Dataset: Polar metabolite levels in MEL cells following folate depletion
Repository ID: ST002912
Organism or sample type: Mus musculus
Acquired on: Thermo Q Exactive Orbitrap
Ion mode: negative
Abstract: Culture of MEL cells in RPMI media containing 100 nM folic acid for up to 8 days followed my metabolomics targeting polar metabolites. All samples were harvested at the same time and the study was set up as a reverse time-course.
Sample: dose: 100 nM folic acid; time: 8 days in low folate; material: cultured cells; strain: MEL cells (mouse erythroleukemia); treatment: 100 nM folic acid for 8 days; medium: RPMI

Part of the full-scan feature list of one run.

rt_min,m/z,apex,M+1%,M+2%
4.77,192.104,3.1e4,-,-
4.77,132.031,2.6e4,-,-
4.80,130.051,3.2e5,9,-
4.80,250.948,6.1e4,-,-
4.80,295.997,5.2e4,-,-
4.80,347.044,3.1e4,-,-
4.80,207.140,3.1e4,-,-
4.80,363.022,3.0e4,-,-
4.80,220.147,2.9e4,-,-
4.82,227.130,3.0e4,-,-
4.85,78.967,3.7e4,-,-
4.85,127.040,3.2e4,-,-
4.87,115.004,4.8e5,-,-
4.87,147.046,2.2e5,-,-
4.87,129.025,8.3e4,-,-
4.87,129.031,4.4e4,-,-
4.87,303.201,3.7e4,-,-
4.87,174.057,3.4e4,-,-
4.87,348.117,3.1e4,-,-
4.89,101.025,3.8e5,-,-
4.89,156.076,1.2e5,-,-
4.89,214.092,5.2e4,-,-
4.89,176.104,4.8e4,-,-
4.89,213.150,4.5e4,-,-
4.89,104.036,3.8e4,-,-
4.89,333.028,3.7e4,-,-
4.89,154.051,3.3e4,-,-
4.89,190.073,3.2e4,-,-
4.89,260.010,2.6e4,-,-
4.92,148.008,2.6e5,-,-
4.92,133.015,1.6e5,-,-
4.92,204.065,6.0e4,-,-
4.92,138.988,5.4e4,-,-
4.92,148.062,4.4e4,-,-
4.94,322.025,4.6e4,-,-
4.94,165.070,3.9e4,-,-
4.94,245.078,3.6e4,-,-
4.94,235.135,3.3e4,-,-
4.94,172.093,3.0e4,-,-
4.94,251.004,2.5e4,-,-
4.97,113.036,5.4e4,-,-
4.97,77.970,4.5e4,-,-
4.97,151.052,3.7e4,-,-
4.97,204.089,3.3e4,-,-
4.97,102.028,3.1e4,-,-
4.99,114.020,2.6e5,-,-
4.99,114.936,1.1e5,-,-
4.99,129.015,7.6e4,-,-
4.99,344.148,6.1e4,-,-
4.99,190.019,4.5e4,-,-
4.99,191.011,4.5e4,-,-
4.99,227.166,3.9e4,-,-
4.99,167.070,3.2e4,-,-
4.99,173.046,3.1e4,-,-
5.01,128.036,4.6e5,-,-
5.01,311.297,3.9e4,-,-
5.01,226.109,2.9e4,-,-
5.01,180.016,2.6e4,-,-
5.04,174.013,3.2e4,-,-
5.04,144.067,2.9e4,-,-
5.04,275.169,2.6e4,-,-
5.06,135.945,4.6e5,-,-
5.06,178.018,4.2e4,-,-
5.06,152.015,4.2e4,-,-
5.06,142.999,3.2e4,-,-
5.06,199.062,2.9e4,-,-
5.06,395.391,2.7e4,-,-
5.09,129.016,7.6e4,-,-
5.09,252.111,4.9e4,-,-
5.09,175.062,3.4e4,-,-
5.11,216.088,4.8e4,-,-
5.11,127.040,2.8e4,-,-
5.11,220.147,2.7e4,-,-
5.11,234.151,2.7e4,-,-
5.11,107.934,2.6e4,-,-
5.11,141.067,2.5e4,-,-
5.11,141.056,2.4e4,-,-
5.13,295.183,2.8e4,-,-
5.13,99.045,2.7e4,-,-
5.16,122.968,4.9e5,-,-
5.16,181.051,6.6e4,-,-
5.16,135.067,3.8e4,-,-
5.16,153.042,3.4e4,-,-
5.16,764.530,3.3e4,-,-
5.16,96.009,2.4e4,-,-
5.18,172.002,2.4e4,-,-
5.21,110.036,3.5e4,-,-
5.21,94.956,3.2e4,-,-
5.21,132.868,3.0e4,-,-
5.23,258.968,7.6e4,-,-
5.23,289.993,4.5e4,-,-
5.23,127.052,3.5e4,-,-
5.23,146.018,2.7e4,-,-
5.26,137.105,3.5e5,-,-
5.26,272.966,3.8e4,-,-
5.26,272.884,3.2e4,-,-
5.26,807.601,2.5e4,-,-
5.26,164.021,2.5e4,-,-
5.28,82.954,2.4e5,-,-
5.28,226.084,2.4e5,10,-
5.28,72.993,2.3e5,-,-
5.28,256.971,1.9e5,-,-
5.28,91.040,1.5e5,-,-
5.28,84.951,1.1e5,-,-
5.28,140.048,9.7e4,-,-
5.28,195.906,3.4e4,-,-
5.28,159.103,3.2e4,-,-
5.28,170.102,2.4e4,-,-
5.31,873.676,2.6e4,-,-
5.31,738.513,2.4e4,-,-
5.33,328.046,9.0e4,-,-
5.33,94.984,7.8e4,-,-
5.33,191.013,5.3e4,-,-
5.33,252.995,4.5e4,-,-
5.33,374.027,3.0e4,-,-
5.33,154.960,2.6e4,-,-
5.35,114.020,3.5e5,-,-
5.35,252.074,3.2e4,-,-
5.35,183.103,3.1e4,-,-
5.35,185.112,3.0e4,-,-
5.35,94.950,2.9e4,-,-
5.35,127.898,2.5e4,-,-
5.38,156.944,9.8e4,-,-
5.38,103.040,5.9e4,-,-
5.38,187.073,4.8e4,-,-
5.38,263.129,3.2e4,-,-
5.38,145.984,2.5e4,-,-
5.40,122.968,5.1e5,-,-
5.40,114.937,9.7e4,-,-
5.40,140.966,7.1e4,-,-
5.40,274.982,4.2e4,-,-
5.40,164.036,3.8e4,-,-
5.40,366.041,3.2e4,-,-
5.40,296.991,3.2e4,-,-
5.40,182.989,3.2e4,-,-
5.40,200.943,2.7e4,-,-
5.40,307.156,2.6e4,-,-
5.43,129.015,9.5e4,-,-
5.43,125.900,7.6e4,-,-
5.43,158.083,7.3e4,-,-
5.43,162.961,4.9e4,-,-
5.43,101.036,4.0e4,-,-
5.43,238.010,3.4e4,-,-
5.43,95.011,3.3e4,-,-
5.43,200.057,2.7e4,-,-
5.43,290.946,2.5e4,-,-
5.45,126.020,1.1e5,-,-
5.45,281.152,6.3e4,-,-
5.45,170.080,4.8e4,-,-
5.45,316.027,4.2e4,-,-
5.45,146.966,4.0e4,-,-
5.45,94.985,3.5e4,-,-
5.47,251.004,4.1e4,-,-
5.47,499.202,4.0e4,-,-
5.47,128.072,3.3e4,-,-
5.47,296.999,3.2e4,-,-
5.47,164.057,2.8e4,-,-
5.50,135.945,4.4e5,-,-
5.50,130.048,7.0e4,-,-
5.50,276.932,5.7e4,-,-
5.50,130.070,4.1e4,-,-
5.50,222.916,3.6e4,-,-
5.50,351.114,3.4e4,-,-
5.50,822.583,3.2e4,-,-
5.50,257.925,3.1e4,-,-
5.50,190.073,2.8e4,-,-
5.52,372.972,2.7e5,-,-
5.52,148.034,1.1e5,-,-
5.52,99.020,5.9e4,-,-
5.52,288.121,3.7e4,-,-
5.52,330.132,3.4e4,-,-
5.52,199.062,3.1e4,-,-
5.52,155.108,3.1e4,-,-
5.52,235.027,3.0e4,-,-
5.55,136.101,3.6e5,-,-
5.55,269.027,1.3e5,-,-
5.55,347.043,1.2e5,-,-
5.55,142.015,1.1e5,-,-
5.55,191.010,7.9e4,-,-
5.55,304.105,7.7e4,-,-
5.55,295.996,7.6e4,-,-
5.55,105.936,5.0e4,-,-
5.55,313.005,4.4e4,-,-
5.55,439.166,3.9e4,-,-
5.55,208.078,3.9e4,-,-
5.55,321.047,2.8e4,-,-
5.55,295.183,2.8e4,-,-
5.55,157.014,2.6e4,-,-
5.55,208.935,2.4e4,-,-
5.57,135.945,3.7e5,-,-
5.57,188.021,1.2e5,-,-
5.57,242.008,5.2e4,-,-
5.57,411.142,3.5e4,-,-
5.57,103.015,3.2e4,-,-
5.57,150.002,2.7e4,-,-
5.57,145.087,2.6e4,-,-
5.57,197.082,2.5e4,-,-
5.57,307.156,2.4e4,-,-
5.59,293.998,2.2e5,-,-
5.59,193.072,2.1e5,-,-
